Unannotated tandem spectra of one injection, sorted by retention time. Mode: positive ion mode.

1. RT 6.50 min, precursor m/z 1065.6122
(104.108, 14)
(184.073, 50)
(288.237, 5)
(496.336, 78)
(497.343, 19)
(504.283, 9)
(518.317, 100)
(519.329, 27)
(520.337, 29)
(521.335, 14)
(522.275, 9)
(542.322, 20)
(543.320, 9)
(544.296, 5)
(544.348, 6)
(545.334, 6)
(546.277, 16)
(568.330, 5)

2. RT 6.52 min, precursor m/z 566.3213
(86.099, 5)
(98.982, 6)
(104.109, 23)
(146.982, 16)
(184.073, 100)
(185.080, 6)
(195.007, 6)
(207.997, 25)
(361.281, 6)
(363.287, 6)
(385.267, 16)
(461.204, 11)
(463.224, 7)
(479.212, 6)
(481.231, 29)
(482.238, 5)
(507.243, 30)
(508.245, 6)

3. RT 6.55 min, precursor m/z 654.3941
(98.988, 5)
(104.112, 5)
(110.073, 4)
(125.001, 3)
(130.089, 4)
(184.072, 100)
(185.073, 10)
(199.155, 4)
(233.074, 4)
(263.097, 3)
(268.131, 4)
(313.269, 5)
(317.207, 3)
(319.149, 4)
(459.249, 10)
(518.319, 6)
(520.259, 8)
(542.251, 13)

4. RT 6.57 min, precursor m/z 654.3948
(104.106, 17)
(184.035, 5)
(184.074, 100)
(197.080, 8)
(282.000, 5)
(313.281, 6)
(337.286, 7)
(446.127, 6)
(459.244, 23)
(460.247, 5)
(469.298, 7)
(496.371, 5)
(518.321, 7)
(519.327, 8)
(620.384, 6)

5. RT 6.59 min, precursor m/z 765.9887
(86.097, 1)
(104.108, 27)
(105.113, 2)
(184.070, 4)
(459.246, 11)
(460.250, 4)
(496.335, 2)
(497.344, 1)
(510.344, 1)
(518.319, 100)
(519.267, 2)
(519.325, 29)
(520.321, 7)
(521.332, 2)
(763.011, 2)
(763.467, 1)
(764.427, 1)

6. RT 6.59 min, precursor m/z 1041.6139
(104.108, 10)
(184.074, 10)
(459.247, 2)
(478.328, 3)
(479.323, 2)
(496.241, 1)
(496.337, 100)
(497.342, 31)
(498.339, 3)
(499.363, 1)
(518.321, 17)
(519.326, 6)
(520.321, 2)
(546.354, 12)
(547.353, 2)
(548.335, 2)
(560.370, 1)
(568.340, 1)

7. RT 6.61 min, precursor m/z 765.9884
(86.098, 2)
(104.107, 14)
(105.110, 3)
(184.072, 2)
(459.248, 9)
(478.337, 2)
(496.342, 6)
(518.319, 100)
(519.323, 35)
(520.329, 8)
(521.349, 1)
(600.430, 1)

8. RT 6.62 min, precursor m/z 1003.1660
(104.106, 15)
(184.070, 8)
(478.338, 6)
(496.282, 4)
(496.337, 100)
(497.341, 41)
(498.335, 6)
(518.316, 37)
(519.329, 19)
(599.460, 7)
(991.674, 53)
(992.672, 26)
(993.680, 8)
(993.754, 4)
(994.653, 5)

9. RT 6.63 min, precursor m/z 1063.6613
(104.108, 30)
(184.073, 5)
(459.238, 7)
(496.335, 58)
(497.352, 10)
(498.343, 4)
(518.320, 100)
(519.243, 3)
(519.322, 24)
(520.324, 5)
(521.320, 3)
(546.349, 3)
(568.337, 25)
(569.336, 7)
(570.344, 3)
(571.347, 2)
(1013.634, 2)
(1063.669, 4)

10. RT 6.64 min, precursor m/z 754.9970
(104.108, 32)
(177.114, 3)
(184.070, 34)
(185.077, 3)
(221.016, 4)
(459.247, 14)
(460.267, 4)
(496.337, 100)
(497.346, 30)
(498.343, 10)
(518.323, 98)
(519.323, 30)
(520.307, 4)
(521.321, 5)
(545.378, 3)
(599.467, 4)
(601.470, 4)
(753.474, 7)

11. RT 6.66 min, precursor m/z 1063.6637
(104.108, 5)
(184.071, 14)
(203.173, 4)
(441.247, 4)
(459.226, 7)
(478.332, 4)
(496.339, 33)
(497.275, 4)
(497.355, 8)
(509.249, 5)
(518.320, 100)
(519.325, 21)
(520.322, 10)
(522.354, 5)
(568.328, 13)
(569.343, 5)
(925.520, 5)
(1063.655, 6)

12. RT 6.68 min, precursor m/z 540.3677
(104.107, 42)
(105.111, 5)
(125.003, 8)
(143.087, 5)
(146.980, 11)
(150.048, 6)
(169.043, 5)
(184.072, 100)
(185.077, 9)
(230.147, 5)
(246.985, 6)
(321.236, 5)
(339.285, 11)
(483.235, 5)
(485.267, 9)
(497.195, 6)
(522.363, 6)
(540.370, 5)

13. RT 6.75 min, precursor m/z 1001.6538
(104.108, 13)
(138.051, 4)
(184.075, 5)
(202.988, 3)
(266.108, 3)
(359.011, 3)
(480.336, 3)
(482.351, 9)
(485.259, 7)
(522.272, 6)
(522.352, 100)
(523.354, 28)
(524.360, 6)
(544.334, 18)
(545.342, 6)
(579.303, 4)
(618.327, 4)
(781.151, 3)

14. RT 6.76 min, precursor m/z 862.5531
(104.108, 67)
(135.004, 5)
(184.073, 50)
(313.270, 7)
(459.268, 7)
(485.257, 43)
(486.263, 28)
(518.329, 6)
(522.345, 8)
(522.380, 7)
(523.368, 7)
(544.333, 100)
(545.340, 22)
(546.348, 12)
(620.369, 8)
(644.242, 6)

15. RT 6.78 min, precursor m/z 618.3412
(86.100, 11)
(125.002, 10)
(146.981, 32)
(148.005, 18)
(184.073, 100)
(185.081, 17)
(202.097, 10)
(349.964, 10)
(435.271, 46)
(436.278, 17)
(441.238, 13)
(441.281, 10)
(455.986, 10)
(520.276, 12)
(521.276, 15)
(540.017, 22)
(559.263, 29)
(560.278, 10)

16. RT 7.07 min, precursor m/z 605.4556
(135.082, 6)
(146.978, 6)
(150.136, 6)
(162.136, 7)
(171.119, 7)
(184.073, 100)
(185.077, 10)
(201.160, 9)
(209.074, 8)
(223.109, 5)
(241.195, 8)
(255.130, 5)
(263.200, 5)
(365.208, 6)
(376.253, 5)
(394.132, 5)
(425.350, 5)
(605.461, 13)

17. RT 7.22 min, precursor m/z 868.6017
(104.108, 27)
(133.086, 4)
(184.074, 26)
(184.128, 2)
(185.077, 3)
(487.218, 4)
(487.276, 36)
(488.281, 4)
(524.378, 5)
(525.370, 2)
(546.352, 100)
(547.297, 3)
(547.356, 31)
(548.362, 11)
(670.413, 3)
(671.260, 2)
(688.424, 5)
(807.384, 2)

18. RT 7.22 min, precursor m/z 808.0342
(103.076, 2)
(104.108, 16)
(184.072, 9)
(185.074, 3)
(293.177, 2)
(297.193, 2)
(341.304, 2)
(487.278, 9)
(488.288, 4)
(489.280, 3)
(524.369, 5)
(539.392, 2)
(546.206, 2)
(546.353, 100)
(547.271, 2)
(547.355, 31)
(548.351, 7)

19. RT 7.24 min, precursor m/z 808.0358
(104.107, 14)
(140.067, 2)
(184.073, 14)
(262.086, 2)
(317.835, 2)
(487.276, 10)
(488.279, 3)
(524.366, 8)
(543.539, 2)
(546.277, 2)
(546.350, 100)
(547.357, 20)
(548.357, 5)
(658.372, 2)
(729.437, 2)
(805.477, 3)

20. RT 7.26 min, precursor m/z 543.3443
(86.098, 2)
(104.108, 37)
(146.983, 7)
(341.301, 3)
(487.276, 100)
(488.281, 11)

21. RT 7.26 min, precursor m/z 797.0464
(104.107, 27)
(174.116, 3)
(184.076, 4)
(306.962, 3)
(341.309, 4)
(351.146, 3)
(361.254, 3)
(379.286, 4)
(487.274, 8)
(488.237, 3)
(506.355, 4)
(524.370, 87)
(525.375, 16)
(526.373, 13)
(546.353, 100)
(547.353, 24)
(548.359, 7)
(750.054, 3)

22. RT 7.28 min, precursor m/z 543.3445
(86.097, 2)
(104.108, 38)
(146.981, 9)
(341.305, 3)
(443.254, 1)
(487.277, 100)
(488.279, 13)

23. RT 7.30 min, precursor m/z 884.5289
(104.089, 4)
(104.109, 15)
(149.100, 4)
(150.099, 4)
(184.073, 100)
(201.118, 5)
(261.114, 6)
(302.127, 4)
(339.283, 5)
(487.272, 8)
(488.274, 4)
(524.364, 6)
(546.354, 16)
(547.350, 6)
(600.404, 5)
(703.478, 4)
(825.461, 5)
(884.523, 5)

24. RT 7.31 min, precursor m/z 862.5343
(104.108, 9)
(113.059, 6)
(135.120, 8)
(184.073, 100)
(228.023, 6)
(335.186, 6)
(348.860, 6)
(487.276, 14)
(546.349, 26)
(547.347, 12)
(595.390, 6)
(681.417, 6)
(752.306, 5)
(797.513, 6)
(860.526, 5)

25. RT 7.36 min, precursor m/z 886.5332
(104.109, 16)
(124.997, 5)
(135.123, 9)
(176.059, 5)
(184.072, 100)
(185.078, 16)
(243.211, 6)
(283.013, 8)
(311.012, 6)
(341.307, 8)
(484.879, 6)
(485.261, 6)
(546.360, 6)
(607.192, 5)
(644.304, 5)
(746.823, 6)
(884.523, 6)

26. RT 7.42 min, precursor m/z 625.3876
(86.099, 7)
(95.048, 1)
(127.991, 2)
(184.074, 100)
(185.078, 7)
(196.082, 2)
(246.989, 2)
(247.009, 2)
(306.277, 2)
(312.198, 1)
(352.938, 2)
(413.973, 2)
(478.005, 3)
(479.002, 2)
(526.264, 3)
(539.994, 3)
(622.022, 22)
(623.034, 12)

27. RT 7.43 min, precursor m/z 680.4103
(104.106, 5)
(146.982, 13)
(161.128, 5)
(184.071, 100)
(185.077, 10)
(223.134, 5)
(239.246, 5)
(262.087, 5)
(420.175, 5)
(465.230, 6)
(499.331, 6)
(625.350, 5)

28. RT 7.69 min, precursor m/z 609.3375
(125.007, 7)
(156.074, 5)
(161.013, 5)
(162.915, 5)
(173.019, 4)
(178.125, 5)
(183.099, 5)
(184.073, 100)
(184.892, 4)
(185.079, 10)
(202.085, 6)
(235.128, 5)
(261.034, 4)
(341.270, 6)
(349.920, 4)
(363.287, 5)
(425.320, 5)
(609.341, 54)

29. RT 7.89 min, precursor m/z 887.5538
(134.985, 7)
(135.002, 10)
(157.118, 5)
(184.072, 100)
(267.143, 5)
(274.877, 6)
(283.018, 19)
(284.108, 5)
(315.006, 6)
(341.305, 5)
(357.241, 5)
(473.154, 5)
(484.933, 6)
(556.241, 6)
(627.542, 11)
(629.552, 6)
(701.449, 5)
(775.536, 5)

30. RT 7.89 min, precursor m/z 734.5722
(101.059, 3)
(133.086, 5)
(159.078, 3)
(184.073, 100)
(185.075, 7)
(245.002, 4)
(284.928, 3)
(299.148, 4)
(359.033, 3)
(377.265, 21)
(378.265, 10)
(379.287, 3)
(381.161, 4)
(382.345, 4)
(415.252, 3)
(474.395, 4)
(524.264, 3)
(644.062, 3)

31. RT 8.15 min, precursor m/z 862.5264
(123.113, 6)
(135.003, 9)
(143.082, 6)
(177.112, 5)
(184.072, 100)
(185.079, 11)
(197.022, 5)
(201.089, 9)
(249.115, 5)
(257.126, 5)
(300.810, 7)
(339.291, 6)
(351.166, 11)
(352.938, 6)
(549.378, 5)
(590.806, 7)
(721.492, 6)
(860.516, 10)

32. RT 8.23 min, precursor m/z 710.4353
(86.094, 10)
(87.049, 8)
(123.047, 7)
(147.081, 5)
(184.071, 100)
(185.074, 6)
(209.076, 5)
(213.104, 5)
(250.112, 8)
(253.143, 5)
(367.109, 7)
(373.216, 7)
(508.420, 6)
(527.368, 31)
(528.385, 7)
(537.515, 7)
(651.366, 13)
(652.364, 8)

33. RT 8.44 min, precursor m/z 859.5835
(86.098, 6)
(112.088, 4)
(133.089, 4)
(134.091, 6)
(143.106, 3)
(147.099, 5)
(159.139, 3)
(184.072, 100)
(185.071, 8)
(208.000, 6)
(600.513, 4)
(673.494, 6)
(675.541, 4)
(796.482, 4)
(799.501, 13)
(801.508, 5)
(856.573, 4)
(859.589, 8)

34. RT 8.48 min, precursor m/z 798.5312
(89.059, 12)
(102.066, 5)
(103.075, 8)
(131.109, 5)
(133.088, 7)
(134.998, 4)
(146.983, 5)
(147.098, 5)
(153.132, 5)
(162.080, 4)
(177.051, 6)
(177.113, 6)
(184.072, 100)
(191.131, 11)
(235.154, 4)
(337.236, 6)
(360.202, 5)
(375.244, 4)

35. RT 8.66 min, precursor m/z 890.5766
(129.089, 6)
(133.085, 11)
(141.090, 6)
(145.123, 11)
(147.101, 8)
(175.155, 6)
(177.119, 6)
(184.074, 100)
(192.136, 6)
(214.108, 6)
(230.100, 6)
(289.182, 6)
(313.254, 6)
(315.005, 11)
(341.303, 8)
(380.942, 5)
(548.838, 6)
(627.559, 5)

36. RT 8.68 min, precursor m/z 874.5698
(104.106, 5)
(115.110, 5)
(118.093, 5)
(140.996, 5)
(177.111, 7)
(184.074, 100)
(185.072, 10)
(191.129, 14)
(203.128, 5)
(225.115, 6)
(257.136, 5)
(325.165, 6)
(420.250, 5)
(511.351, 5)
(524.378, 6)
(599.521, 12)
(600.409, 5)
(819.464, 6)

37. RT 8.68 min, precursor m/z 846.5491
(89.061, 8)
(133.088, 27)
(134.024, 6)
(145.123, 5)
(146.982, 9)
(177.113, 15)
(184.073, 100)
(185.072, 7)
(205.140, 8)
(221.173, 5)
(223.143, 5)
(290.170, 5)
(315.019, 7)
(359.029, 9)
(649.401, 5)
(681.871, 5)
(791.427, 5)
(846.552, 5)

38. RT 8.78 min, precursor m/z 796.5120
(89.059, 3)
(97.064, 2)
(103.080, 5)
(125.001, 4)
(129.088, 3)
(133.085, 5)
(147.105, 3)
(184.073, 100)
(185.077, 16)
(186.079, 10)
(191.119, 3)
(195.129, 3)
(213.111, 4)
(219.152, 5)
(335.215, 5)
(475.306, 3)
(613.439, 5)
(792.559, 4)

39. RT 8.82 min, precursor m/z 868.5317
(83.048, 5)
(89.060, 7)
(117.091, 6)
(133.086, 17)
(147.099, 15)
(184.035, 7)
(184.073, 100)
(185.074, 10)
(191.122, 11)
(205.144, 9)
(209.122, 7)
(221.138, 7)
(355.334, 6)
(443.261, 6)
(527.325, 8)
(810.489, 6)
(812.546, 6)
(868.536, 10)

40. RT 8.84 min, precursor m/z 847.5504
(89.060, 5)
(109.090, 4)
(131.074, 5)
(133.087, 12)
(145.085, 4)
(147.107, 9)
(148.106, 4)
(184.074, 100)
(185.074, 11)
(186.123, 5)
(191.126, 10)
(247.193, 4)
(249.161, 11)
(396.268, 5)
(457.219, 5)
(643.421, 7)
(667.447, 5)
(845.548, 6)

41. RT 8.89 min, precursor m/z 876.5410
(112.016, 6)
(147.101, 8)
(184.073, 100)
(185.071, 9)
(283.012, 6)
(329.166, 6)
(351.252, 6)
(352.273, 6)
(545.225, 6)
(599.510, 8)
(675.452, 6)
(810.591, 7)
(812.503, 7)
(812.548, 8)
(817.478, 7)
(819.482, 9)
(821.467, 7)
(874.587, 10)

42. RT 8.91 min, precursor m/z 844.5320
(123.117, 4)
(133.084, 10)
(137.060, 4)
(147.103, 8)
(159.142, 7)
(177.112, 6)
(184.072, 100)
(186.120, 5)
(189.138, 5)
(191.129, 7)
(205.144, 14)
(257.142, 4)
(359.226, 4)
(479.268, 4)
(655.577, 5)
(781.499, 5)
(784.458, 5)
(840.564, 4)

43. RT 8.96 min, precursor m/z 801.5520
(89.060, 12)
(133.086, 9)
(146.982, 5)
(147.103, 6)
(177.085, 4)
(177.112, 11)
(184.075, 100)
(185.071, 5)
(191.132, 11)
(203.178, 6)
(205.139, 5)
(219.157, 5)
(257.131, 7)
(315.175, 5)
(347.232, 6)
(447.257, 4)
(489.316, 6)
(753.473, 5)

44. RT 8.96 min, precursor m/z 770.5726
(89.059, 11)
(133.086, 11)
(135.004, 9)
(145.120, 6)
(147.101, 12)
(161.121, 8)
(177.112, 11)
(184.044, 5)
(184.072, 100)
(194.026, 5)
(195.113, 5)
(205.136, 12)
(222.171, 5)
(226.950, 5)
(263.192, 7)
(329.172, 5)
(341.302, 7)
(631.478, 7)

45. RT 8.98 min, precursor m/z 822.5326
(101.061, 12)
(104.080, 8)
(125.134, 7)
(128.063, 9)
(133.084, 16)
(147.105, 15)
(175.127, 7)
(184.071, 100)
(185.076, 7)
(191.127, 14)
(199.090, 11)
(216.131, 9)
(279.182, 8)
(331.198, 7)
(396.729, 7)
(621.379, 10)
(754.516, 10)
(819.569, 7)

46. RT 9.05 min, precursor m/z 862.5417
(89.062, 7)
(101.063, 8)
(103.077, 10)
(122.064, 6)
(131.089, 6)
(133.090, 11)
(135.001, 18)
(172.107, 7)
(177.111, 10)
(184.073, 100)
(185.075, 19)
(191.127, 9)
(207.998, 7)
(279.123, 7)
(283.022, 7)
(677.466, 7)
(802.479, 8)
(802.547, 9)

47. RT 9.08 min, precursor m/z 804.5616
(89.058, 5)
(117.072, 6)
(129.092, 7)
(133.086, 25)
(146.984, 6)
(147.101, 11)
(148.105, 7)
(159.139, 5)
(161.105, 7)
(177.115, 10)
(184.072, 100)
(185.074, 5)
(191.128, 18)
(199.093, 5)
(205.145, 7)
(270.980, 5)
(381.244, 5)
(746.473, 5)

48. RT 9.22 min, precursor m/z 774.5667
(87.046, 8)
(89.061, 7)
(99.083, 9)
(133.085, 14)
(145.121, 10)
(147.102, 17)
(173.118, 12)
(175.128, 12)
(177.110, 24)
(184.073, 100)
(191.121, 7)
(205.146, 8)
(221.135, 7)
(253.160, 7)
(323.209, 8)
(628.524, 9)
(631.489, 9)
(774.556, 8)

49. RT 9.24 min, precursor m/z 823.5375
(89.062, 8)
(103.075, 8)
(117.089, 7)
(133.085, 18)
(145.125, 13)
(159.136, 15)
(175.088, 7)
(177.107, 9)
(184.072, 100)
(191.127, 21)
(205.141, 19)
(215.114, 7)
(223.143, 8)
(244.979, 10)
(754.536, 12)
(810.496, 9)
(811.549, 8)
(820.515, 8)

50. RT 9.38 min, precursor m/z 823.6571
(133.089, 31)
(147.103, 10)
(165.100, 6)
(177.115, 18)
(184.049, 7)
(184.075, 39)
(185.080, 6)
(191.123, 12)
(193.129, 6)
(205.146, 16)
(219.159, 9)
(235.153, 6)
(251.182, 7)
(253.166, 6)
(423.321, 100)
(424.322, 25)
(441.332, 25)
(442.342, 8)

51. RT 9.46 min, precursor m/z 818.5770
(89.060, 4)
(103.077, 4)
(115.113, 5)
(133.084, 12)
(134.090, 4)
(147.102, 5)
(177.111, 4)
(184.073, 100)
(185.076, 14)
(186.074, 3)
(189.145, 3)
(191.125, 7)
(199.089, 4)
(205.141, 3)
(213.109, 4)
(249.168, 3)
(311.203, 3)
(635.470, 3)

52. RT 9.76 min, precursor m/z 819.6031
(133.087, 19)
(159.136, 5)
(169.086, 5)
(184.072, 100)
(185.077, 13)
(191.123, 6)
(195.099, 6)
(199.096, 10)
(205.142, 6)
(237.160, 5)
(267.122, 8)
(270.973, 7)
(481.230, 6)
(481.283, 35)
(482.283, 10)
(485.383, 7)
(499.308, 6)
(517.442, 6)

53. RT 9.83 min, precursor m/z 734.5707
(87.080, 4)
(129.095, 6)
(135.005, 5)
(177.115, 7)
(184.072, 100)
(185.077, 9)
(205.148, 5)
(226.949, 9)
(254.028, 4)
(259.157, 4)
(270.979, 4)
(282.278, 12)
(300.283, 8)
(315.184, 4)
(536.513, 6)
(554.512, 15)
(555.512, 8)
(572.523, 9)

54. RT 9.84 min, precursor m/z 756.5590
(89.060, 3)
(125.003, 4)
(133.087, 4)
(135.007, 4)
(137.061, 4)
(146.982, 7)
(159.141, 4)
(169.085, 4)
(177.112, 9)
(184.074, 100)
(185.076, 6)
(191.126, 3)
(199.095, 5)
(271.159, 3)
(299.188, 3)
(320.203, 3)
(695.452, 3)
(756.566, 24)

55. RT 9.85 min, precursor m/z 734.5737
(117.099, 4)
(124.046, 4)
(129.094, 5)
(133.084, 4)
(184.074, 100)
(195.119, 4)
(211.056, 4)
(265.253, 5)
(270.979, 6)
(277.154, 4)
(282.283, 9)
(289.188, 4)
(536.441, 4)
(536.546, 4)
(537.509, 5)
(554.515, 14)
(555.525, 11)
(572.527, 6)

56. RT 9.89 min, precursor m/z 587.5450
(135.003, 23)
(149.018, 5)
(150.108, 5)
(158.958, 6)
(161.133, 6)
(200.953, 6)
(208.127, 5)
(227.121, 5)
(240.916, 5)
(268.084, 5)
(270.974, 6)
(315.006, 7)
(475.393, 8)
(585.489, 8)
(587.544, 100)

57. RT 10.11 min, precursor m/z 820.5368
(133.085, 8)
(145.124, 6)
(151.069, 6)
(177.115, 10)
(184.073, 100)
(185.062, 9)
(195.106, 7)
(200.950, 7)
(205.146, 10)
(216.922, 9)
(226.956, 6)
(229.155, 8)
(257.134, 9)
(274.168, 7)
(397.047, 7)
(559.508, 6)
(818.600, 7)
(820.542, 9)

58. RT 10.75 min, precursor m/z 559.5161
(90.978, 6)
(121.057, 5)
(125.076, 5)
(135.001, 5)
(137.057, 5)
(169.093, 5)
(175.031, 13)
(179.069, 6)
(193.073, 5)
(210.083, 5)
(226.951, 7)
(237.119, 6)
(255.108, 5)
(263.129, 5)
(385.285, 5)
(557.481, 6)
(559.511, 100)

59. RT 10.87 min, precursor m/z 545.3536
(133.101, 4)
(135.004, 28)
(177.013, 100)
(178.019, 8)
(178.091, 4)
(195.095, 4)
(205.045, 3)
(216.922, 5)
(217.082, 3)
(223.206, 4)
(273.063, 4)
(277.234, 4)
(279.113, 7)
(333.224, 5)
(381.177, 4)
(487.338, 4)
(543.424, 4)
(545.353, 22)

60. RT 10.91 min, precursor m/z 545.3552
(93.072, 2)
(97.065, 2)
(105.072, 2)
(133.067, 2)
(135.001, 13)
(137.061, 2)
(147.114, 2)
(162.050, 3)
(175.022, 2)
(177.011, 100)
(178.013, 8)
(179.019, 2)
(179.103, 3)
(220.124, 2)
(261.033, 2)
(283.928, 2)
(402.339, 2)
(545.348, 13)

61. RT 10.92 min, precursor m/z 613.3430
(123.041, 8)
(131.080, 6)
(135.001, 14)
(137.050, 6)
(177.011, 100)
(198.991, 7)
(209.075, 5)
(237.102, 9)
(270.968, 6)
(275.147, 5)
(282.270, 6)
(283.254, 10)
(325.124, 7)
(391.166, 6)
(467.170, 6)
(545.349, 52)
(546.350, 10)
(547.355, 14)

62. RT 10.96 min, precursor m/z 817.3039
(103.074, 23)
(123.042, 19)
(135.001, 26)
(158.963, 24)
(177.108, 19)
(184.070, 78)
(226.947, 79)
(270.975, 81)
(362.924, 24)
(545.352, 100)
(546.358, 32)
(681.324, 97)
(682.328, 45)
(685.418, 20)
(813.543, 23)
(814.542, 22)
(815.533, 34)
(815.641, 28)

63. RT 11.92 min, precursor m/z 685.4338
(137.057, 6)
(143.044, 4)
(198.079, 4)
(211.096, 4)
(239.085, 6)
(251.084, 4)
(287.044, 3)
(310.186, 4)
(323.150, 4)
(325.147, 4)
(329.092, 4)
(345.149, 5)
(367.206, 4)
(481.240, 5)
(497.263, 4)
(683.444, 4)
(683.644, 4)
(685.430, 100)

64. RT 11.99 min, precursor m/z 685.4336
(685.274, 1)
(685.431, 100)

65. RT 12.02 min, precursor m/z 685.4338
(685.432, 100)

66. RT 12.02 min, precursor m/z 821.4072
(118.089, 6)
(123.040, 5)
(135.003, 8)
(158.020, 5)
(159.077, 6)
(159.135, 5)
(161.038, 5)
(162.060, 5)
(181.082, 5)
(184.085, 6)
(223.091, 6)
(226.958, 5)
(367.029, 6)
(451.056, 6)
(685.346, 6)
(685.433, 100)
(686.431, 54)
(687.444, 10)

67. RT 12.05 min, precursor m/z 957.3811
(158.961, 9)
(195.091, 6)
(226.950, 100)
(237.114, 13)
(291.156, 7)
(293.135, 30)
(293.175, 9)
(294.139, 10)
(294.934, 10)
(295.119, 14)
(295.150, 84)
(296.115, 8)
(296.150, 9)
(297.133, 7)
(297.162, 18)
(315.018, 5)
(685.421, 12)
(686.440, 6)

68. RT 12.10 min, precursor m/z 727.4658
(685.431, 100)
(686.433, 47)
(687.437, 12)
(688.441, 2)

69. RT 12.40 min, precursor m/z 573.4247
(90.981, 7)
(97.062, 5)
(120.990, 5)
(123.042, 5)
(133.079, 5)
(135.003, 11)
(161.142, 5)
(177.996, 5)
(193.120, 5)
(195.099, 6)
(205.083, 100)
(206.086, 18)
(213.047, 6)
(245.044, 6)
(291.190, 5)
(293.130, 5)
(348.188, 6)
(573.420, 18)

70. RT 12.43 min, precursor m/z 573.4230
(120.089, 5)
(121.053, 5)
(134.016, 5)
(135.112, 6)
(161.135, 5)
(179.065, 5)
(181.077, 6)
(189.162, 5)
(205.082, 100)
(206.087, 18)
(209.056, 5)
(233.047, 4)
(255.118, 6)
(256.203, 4)
(265.098, 5)
(291.152, 6)
(375.243, 4)
(573.418, 21)

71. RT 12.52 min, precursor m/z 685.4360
(123.041, 10)
(155.063, 4)
(162.049, 6)
(181.080, 4)
(191.106, 5)
(198.093, 4)
(221.111, 4)
(273.141, 3)
(309.069, 4)
(325.158, 4)
(343.226, 3)
(369.188, 5)
(413.166, 5)
(549.422, 4)
(615.494, 12)
(616.496, 4)
(683.605, 5)
(685.428, 100)

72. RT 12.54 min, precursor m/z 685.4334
(90.976, 6)
(119.085, 7)
(121.062, 5)
(159.033, 5)
(181.083, 5)
(221.112, 5)
(223.092, 6)
(226.949, 8)
(253.108, 5)
(301.024, 5)
(313.163, 6)
(323.148, 6)
(349.202, 7)
(369.177, 5)
(615.491, 8)
(616.494, 12)
(683.636, 5)
(685.431, 100)

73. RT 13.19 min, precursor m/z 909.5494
(142.129, 5)
(226.944, 9)
(269.224, 6)
(283.016, 100)
(284.023, 13)
(286.983, 14)
(301.024, 5)
(341.306, 6)
(514.897, 6)
(627.526, 8)
(628.549, 10)
(649.532, 7)
(650.519, 7)
(781.510, 5)
(840.556, 12)
(844.553, 5)
(907.511, 6)
(909.550, 31)

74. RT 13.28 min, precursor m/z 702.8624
(90.968, 1)
(158.963, 25)
(159.967, 2)
(165.047, 1)
(184.071, 3)
(200.947, 4)
(226.949, 100)
(227.956, 1)
(275.897, 1)
(292.931, 1)
(294.864, 2)
(294.928, 3)
(336.925, 2)
(362.921, 16)
(430.913, 6)
(462.241, 1)
(520.364, 1)
(574.838, 1)

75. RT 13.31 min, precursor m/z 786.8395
(146.983, 8)
(158.963, 15)
(184.072, 100)
(185.073, 6)
(200.956, 12)
(226.950, 45)
(242.940, 8)
(244.974, 6)
(310.927, 18)
(362.926, 7)
(378.919, 33)
(380.937, 10)
(442.871, 7)
(446.901, 18)
(448.922, 10)
(453.842, 6)
(601.513, 9)
(729.474, 7)

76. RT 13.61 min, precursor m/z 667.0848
(84.076, 3)
(155.018, 5)
(299.131, 3)
(329.941, 3)
(344.821, 3)
(366.901, 3)
(367.214, 4)
(408.842, 3)
(477.992, 4)
(540.008, 10)
(540.988, 3)
(551.197, 4)
(622.028, 100)
(623.026, 12)

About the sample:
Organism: Mus musculus
Mass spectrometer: maXis 4G
Preparation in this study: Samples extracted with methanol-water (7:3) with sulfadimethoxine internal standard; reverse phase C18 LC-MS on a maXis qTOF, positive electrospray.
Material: blood
Treatment: glycocholic acid gavage
Extract: methanol-water (7:3)
Dataset: Bile acids gavage experiment
